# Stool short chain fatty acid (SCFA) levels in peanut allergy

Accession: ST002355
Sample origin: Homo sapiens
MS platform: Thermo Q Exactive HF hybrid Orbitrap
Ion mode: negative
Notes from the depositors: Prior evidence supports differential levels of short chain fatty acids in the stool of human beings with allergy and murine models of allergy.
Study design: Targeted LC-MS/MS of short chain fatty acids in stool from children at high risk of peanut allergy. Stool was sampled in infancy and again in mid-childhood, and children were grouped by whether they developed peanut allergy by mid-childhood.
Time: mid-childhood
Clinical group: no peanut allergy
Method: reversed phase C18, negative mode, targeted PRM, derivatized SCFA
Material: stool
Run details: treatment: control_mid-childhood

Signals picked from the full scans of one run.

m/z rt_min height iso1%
369.9050 9.70 8.2e3 -
309.8560 9.70 7.2e3 -
290.9029 9.70 7.0e3 -
218.9696 9.70 6.6e3 -
200.1283 9.70 6.3e3 -
367.1460 9.71 7.4e3 -
316.9055 9.71 7.1e3 -
411.8542 9.71 6.6e3 -
388.8778 9.71 7.0e3 -
280.9379 9.71 6.6e3 -
431.2281 9.73 1.0e4 -
178.8143 9.73 7.1e3 -
314.9235 9.73 6.6e3 -
263.8889 9.73 6.5e3 -
252.8828 9.73 6.2e3 -
227.1282 9.74 1.7e4 -
187.0602 9.74 6.3e3 -
322.9038 9.74 6.8e3 -
425.1248 9.74 9.7e3 -
162.9113 9.74 8.3e3 -
411.1455 9.75 1.4e4 -
339.9081 9.75 9.7e3 -
341.1954 9.75 7.4e3 -
295.1369 9.75 6.4e3 -
371.1892 9.75 2.0e4 -
255.0366 9.75 1.0e4 -
311.0956 9.75 8.1e3 -
430.8599 9.76 9.5e3 -
292.9866 9.76 6.5e3 -
299.1859 9.76 6.4e3 -
297.1168 9.76 1.1e4 -
200.9972 9.76 7.0e3 -
288.9141 9.76 6.6e3 -
393.8933 9.76 6.3e3 -
360.1723 9.77 1.0e4 -
369.1736 9.77 9.5e3 -
285.1703 9.77 8.2e3 -
403.8778 9.77 6.6e3 -
385.1218 9.78 7.3e3 -
265.0302 9.78 6.7e3 -
285.0473 9.78 6.6e3 -
174.9969 9.78 1.3e4 -
292.8702 9.78 9.2e3 -
345.9012 9.78 8.1e3 -
359.1703 9.79 6.6e3 -
223.9013 9.80 9.1e3 -
341.1599 9.80 8.9e3 -
355.1405 9.80 7.7e3 -
313.8802 9.80 6.8e3 -
464.8778 9.80 8.3e3 -
320.8705 9.80 8.1e3 -
273.1340 9.80 6.9e3 -
228.9934 9.80 6.6e3 -
411.8930 9.81 7.0e3 -
383.2071 9.81 1.1e4 -
283.1005 9.81 1.0e4 -
201.0759 9.81 8.1e3 -
392.8691 9.81 7.1e3 -
327.1442 9.81 6.9e3 -
315.1597 9.81 6.7e3 -
382.8608 9.81 6.4e3 -
199.0579 9.82 1.0e4 -
210.9363 9.82 9.9e3 -
180.9288 9.82 9.4e3 -
425.1613 9.82 7.3e3 -
243.9555 9.82 7.0e3 -
234.9757 9.82 6.5e3 -
265.9101 9.82 6.4e3 -
288.9530 9.82 9.6e3 -
400.9088 9.82 8.8e3 -
337.8885 9.82 6.2e3 -
215.0917 9.83 9.1e3 -
402.8981 9.83 7.0e3 -
219.9493 9.83 7.0e3 -
183.0264 9.84 6.2e3 -
297.2452 9.84 2.6e4 -
174.9966 9.84 1.4e4 -
274.9598 9.84 6.4e3 -
269.1391 9.85 1.2e4 -
329.1590 9.85 2.3e4 -
272.0933 9.85 9.7e3 -
245.1025 9.85 7.8e3 -
277.9058 9.85 7.0e3 -
403.8778 9.85 6.4e3 -
385.1217 9.86 7.7e3 -
459.8837 9.86 6.2e3 -
343.1753 9.86 6.7e3 -
291.8834 9.86 1.0e4 -
259.9088 9.86 8.9e3 -
417.0817 9.86 8.6e3 -
159.9807 9.86 8.0e3 -
463.1380 9.87 1.6e4 -
366.9784 9.87 1.5e4 -
271.0855 9.87 1.5e4 -
219.9493 9.87 7.7e3 -
197.9222 9.87 6.3e3 -
239.9344 9.87 7.4e3 -
368.9762 9.88 1.1e4 -
309.8560 9.88 6.3e3 -
297.0610 9.88 2.8e4 -
396.1538 9.88 9.6e3 -
342.9470 9.88 7.4e3 -
390.9010 9.88 6.8e3 -
286.9694 9.88 6.8e3 -
328.8939 9.88 6.8e3 -
399.9192 9.89 8.2e3 -
168.0291 9.89 6.7e3 -
244.9848 9.89 6.4e3 -
178.8143 9.89 8.0e3 -
342.8723 9.89 6.6e3 -
439.1402 9.90 1.9e4 -
273.1703 9.90 9.2e3 -
379.1758 9.90 1.7e4 -
339.9081 9.90 7.2e3 -
321.1524 9.90 7.0e3 -
325.1656 9.90 2.5e4 28
362.8744 9.90 1.1e4 -
365.8884 9.90 8.4e3 -
318.9517 9.90 7.0e3 -
203.0555 9.91 8.0e3 -
209.9345 9.91 7.5e3 -
253.9031 9.91 7.2e3 -
435.1232 9.91 6.4e3 -
431.2281 9.91 7.9e3 -
264.1178 9.91 7.5e3 -
383.1336 9.91 7.0e3 -
333.1703 9.91 6.7e3 -
393.8932 9.92 6.9e3 -
283.0852 9.92 6.4e3 -
263.8890 9.92 6.2e3 -
279.0846 9.92 6.9e3 -
336.8554 9.92 6.6e3 -
385.1323 9.93 2.4e4 -
381.1914 9.93 1.7e4 -
265.0302 9.93 6.8e3 -
395.2070 9.93 6.6e3 -
174.9959 9.93 1.5e4 -
335.1860 9.93 9.1e3 -
178.8143 9.93 6.3e3 -
316.9055 9.94 7.3e3 -
409.1298 9.94 6.6e3 -
319.8885 9.94 7.3e3 -
215.1645 9.94 7.3e3 -
352.9116 9.94 6.7e3 -
388.8779 9.94 6.6e3 -
388.8907 9.95 8.3e3 -
235.8609 9.95 8.3e3 -
219.8447 9.95 7.0e3 -
381.1140 9.95 6.8e3 -
320.8703 9.95 6.1e3 -
174.9134 9.96 1.6e4 -
391.1256 9.96 1.2e4 -
313.1278 9.96 8.3e3 -
411.8539 9.96 7.6e3 -
336.1754 9.96 2.0e4 -
328.1299 9.96 1.9e4 -
364.1066 9.96 6.9e3 -
266.9941 9.96 6.4e3 -
331.0792 9.97 1.9e4 -
374.1352 9.97 9.3e3 -
319.1134 9.97 1.5e4 -
274.8853 9.97 7.5e3 -
175.9676 9.98 1.1e4 -
181.9309 9.98 6.9e3 -
312.9348 9.98 6.8e3 -
375.1808 9.98 2.6e4 25
383.2072 9.98 1.0e4 -
170.8321 9.98 8.5e3 -
159.9379 9.98 7.2e3 -
256.9385 9.98 7.2e3 -
187.9408 9.98 6.8e3 -
366.8742 9.98 9.0e3 -
229.9004 9.98 8.6e3 -
259.9089 9.98 7.5e3 -
345.1702 9.99 1.2e4 -
353.0922 9.99 7.9e3 -
314.9235 9.99 6.6e3 -
397.1628 9.99 1.8e4 -
190.9477 9.99 1.7e4 -
370.0821 9.99 8.1e3 -
307.0865 9.99 6.6e3 -
288.9141 10.00 6.3e3 -
261.8919 10.00 1.1e4 -
290.9030 10.00 6.8e3 -
189.9201 10.00 6.3e3 -
162.0185 10.01 7.3e3 -
320.8702 10.01 7.0e3 -
385.9384 10.02 7.0e3 -
337.8886 10.02 6.2e3 -
426.8476 10.02 7.3e3 -
399.9193 10.02 7.1e3 -
295.1369 10.02 6.5e3 -
243.1595 10.02 6.3e3 -
181.0859 10.02 6.2e3 -
309.8561 10.03 7.0e3 -
461.1225 10.03 7.7e3 -
403.8778 10.03 6.4e3 -
190.9478 10.04 1.7e4 -
443.1679 10.04 1.1e4 -
218.9696 10.04 6.4e3 -
360.8574 10.04 9.8e3 -
182.9204 10.04 7.6e3 -
356.9403 10.04 6.6e3 -
203.0555 10.04 6.5e3 -
392.8692 10.04 6.2e3 -
444.8905 10.05 7.2e3 -
277.9059 10.05 6.9e3 -
209.0117 10.05 6.7e3 -
151.0388 10.05 6.3e3 -
382.1381 10.05 1.0e4 -
414.1163 10.06 2.4e4 -
256.1013 10.06 1.0e4 -
387.1479 10.06 9.3e3 -
219.8446 10.06 6.7e3 -
426.1165 10.06 8.3e3 -
325.9005 10.06 7.4e3 -
371.1060 10.06 6.9e3 -
395.1676 10.06 6.9e3 -
285.1258 10.07 7.6e3 -
273.0917 10.07 6.8e3 -
217.9274 10.07 1.7e4 -
215.9294 10.07 1.6e4 -
294.9846 10.07 9.3e3 -
257.1753 10.07 8.7e3 -
246.0725 10.08 1.3e4 -
382.8609 10.08 8.2e3 -
154.9893 10.08 6.5e3 -
258.9356 10.08 6.2e3 -
351.1232 10.08 2.5e4 23
190.9479 10.08 1.7e4 -
339.1443 10.08 1.6e4 -
338.8251 10.09 1.9e4 -
341.0944 10.09 8.4e3 -
323.8998 10.09 6.6e3 -
330.0839 10.09 2.6e4 -
165.0424 10.10 2.3e4 -
267.1434 10.10 1.5e4 -
253.9032 10.10 7.2e3 -
283.9129 10.10 1.0e4 -
385.1218 10.10 9.2e3 -
393.0797 10.10 7.5e3 -
491.1329 10.10 7.0e3 -
342.8724 10.10 6.5e3 -
210.9828 10.10 6.2e3 -
215.0090 10.11 1.9e4 -
357.1541 10.11 1.7e4 -
342.8209 10.11 1.6e4 -
462.2065 10.11 1.3e4 -
420.8407 10.11 1.0e4 -
181.0152 10.11 1.0e4 -
203.0227 10.11 8.5e3 -
203.0555 10.11 7.9e3 -
235.9898 10.11 7.9e3 -
245.1389 10.11 6.1e3 -
264.0557 10.11 2.5e4 -
227.0415 10.11 2.1e4 -
371.1891 10.11 1.9e4 -
174.9972 10.11 1.3e4 -
201.0759 10.11 6.3e3 -
485.0691 10.11 6.2e3 -
244.9849 10.11 6.2e3 -
464.8779 10.12 8.3e3 -
169.0859 10.12 8.2e3 -
209.0117 10.12 6.6e3 -
339.1266 10.13 2.7e4 -
283.0853 10.13 7.2e3 -
387.8758 10.13 7.2e3 -
415.1347 10.14 1.3e4 -
313.1748 10.14 9.3e3 -
369.1736 10.14 7.3e3 -
401.1223 10.14 8.2e3 -
369.9051 10.14 7.3e3 -
347.1471 10.15 1.7e4 -
393.1527 10.15 1.7e4 -
309.1701 10.15 1.6e4 -
334.1382 10.15 7.1e3 -
174.0010 10.15 6.8e3 -
289.0900 10.15 2.7e4 -
356.9235 10.15 9.8e3 -
180.8986 10.15 8.9e3 -
197.9222 10.15 6.2e3 -
371.1060 10.15 7.8e3 -
242.8743 10.16 1.4e4 -
382.1382 10.16 8.2e3 -
209.9346 10.16 7.9e3 -
430.8600 10.16 6.8e3 -
342.9470 10.16 6.5e3 -
301.0570 10.17 1.4e4 -
444.8905 10.17 7.1e3 -
210.0635 10.17 6.3e3 -
381.1914 10.17 6.2e3 -
215.1645 10.18 1.2e4 -
274.8853 10.18 7.1e3 -
187.8726 10.18 6.5e3 -
244.1537 10.18 6.4e3 -
165.0545 10.18 2.1e4 -
341.1954 10.18 8.7e3 -
398.8860 10.18 7.9e3 -
491.0860 10.19 1.3e4 -
314.1676 10.19 7.2e3 -
367.9060 10.19 6.1e3 -
495.0978 10.19 2.6e4 27
229.9004 10.19 8.9e3 -
343.1752 10.19 6.4e3 -
373.1494 10.19 6.3e3 -
322.1405 10.20 1.4e4 -
255.0327 10.20 9.1e3 -
432.8647 10.20 7.8e3 -
325.0793 10.20 6.4e3 -
280.9377 10.20 6.2e3 -
385.9384 10.20 6.5e3 -
450.1176 10.20 1.3e4 -
417.1115 10.20 1.1e4 -
381.1141 10.20 1.1e4 -
269.0525 10.20 1.0e4 -
205.0862 10.20 9.2e3 -
305.9172 10.20 8.0e3 -
203.0555 10.20 7.8e3 -
256.1090 10.20 7.3e3 -
263.8890 10.21 8.2e3 -
320.8703 10.21 7.6e3 -
367.2121 10.21 8.8e3 -
437.8480 10.21 6.8e3 -
379.2332 10.21 6.1e3 -
460.0856 10.22 1.6e4 -
271.1911 10.22 1.5e4 -
239.9345 10.22 8.0e3 -
237.0762 10.22 7.8e3 -
286.9695 10.22 6.9e3 -
285.1340 10.22 6.6e3 -
151.0388 10.22 6.5e3 -
314.9235 10.22 6.4e3 -
331.1910 10.22 2.7e4 28
488.0804 10.22 1.7e4 -
392.8692 10.22 6.9e3 -
329.1699 10.22 6.6e3 -
342.9470 10.22 6.4e3 -
388.8779 10.23 7.7e3 -
369.9051 10.23 7.2e3 -
434.1307 10.24 2.6e4 -
397.0776 10.24 1.7e4 -
174.9138 10.24 1.5e4 -
395.1295 10.24 1.3e4 -
287.1862 10.24 1.2e4 -
445.0832 10.24 1.2e4 -
200.1283 10.24 9.5e3 -
420.1560 10.24 8.6e3 -
345.1548 10.24 6.9e3 -
358.1116 10.24 6.2e3 -
338.1910 10.24 2.7e4 -
449.1223 10.24 1.7e4 -
437.0702 10.24 1.7e4 -
161.0345 10.24 1.5e4 -
285.0764 10.24 1.1e4 -
243.9556 10.24 7.1e3 -
178.8142 10.24 6.9e3 -
443.1053 10.24 6.2e3 -
215.0091 10.25 1.9e4 -
335.1721 10.25 1.7e4 -
411.1329 10.25 9.1e3 -
461.1224 10.25 8.0e3 -
356.1147 10.26 1.8e4 -
417.0817 10.26 9.4e3 -
371.1062 10.26 8.8e3 -
361.2018 10.26 7.0e3 -
217.9621 10.26 1.2e4 -
159.9807 10.26 7.0e3 -
309.8561 10.26 7.0e3 -
159.1015 10.26 6.7e3 -
253.9031 10.26 6.6e3 -
428.1137 10.27 1.3e4 -
459.8838 10.27 6.4e3 -
227.1282 10.27 6.4e3 -
316.8906 10.27 9.5e3 -
382.8609 10.27 8.0e3 -
337.2016 10.27 8.0e3 -
318.0919 10.28 1.7e4 -
174.9954 10.28 1.4e4 -
181.0154 10.28 8.6e3 -
325.9006 10.28 7.5e3 -
342.8723 10.28 7.2e3 -
305.0814 10.28 2.2e4 -
341.1601 10.28 1.5e4 -
425.0958 10.28 1.2e4 -
360.8574 10.28 8.5e3 -
385.9384 10.28 7.5e3 -
277.9060 10.28 6.5e3 -
403.8779 10.28 6.3e3 -
285.1703 10.29 1.4e4 -
187.1329 10.29 1.3e4 -
255.1597 10.29 8.0e3 -
359.1704 10.29 1.1e4 -
323.1146 10.30 2.1e4 -
259.1547 10.30 7.1e3 -
234.1574 10.30 6.2e3 -
281.1365 10.31 1.5e4 -
185.0809 10.31 7.9e3 -
349.1240 10.31 7.5e3 -
186.1125 10.31 6.9e3 -
357.1549 10.32 2.3e4 -
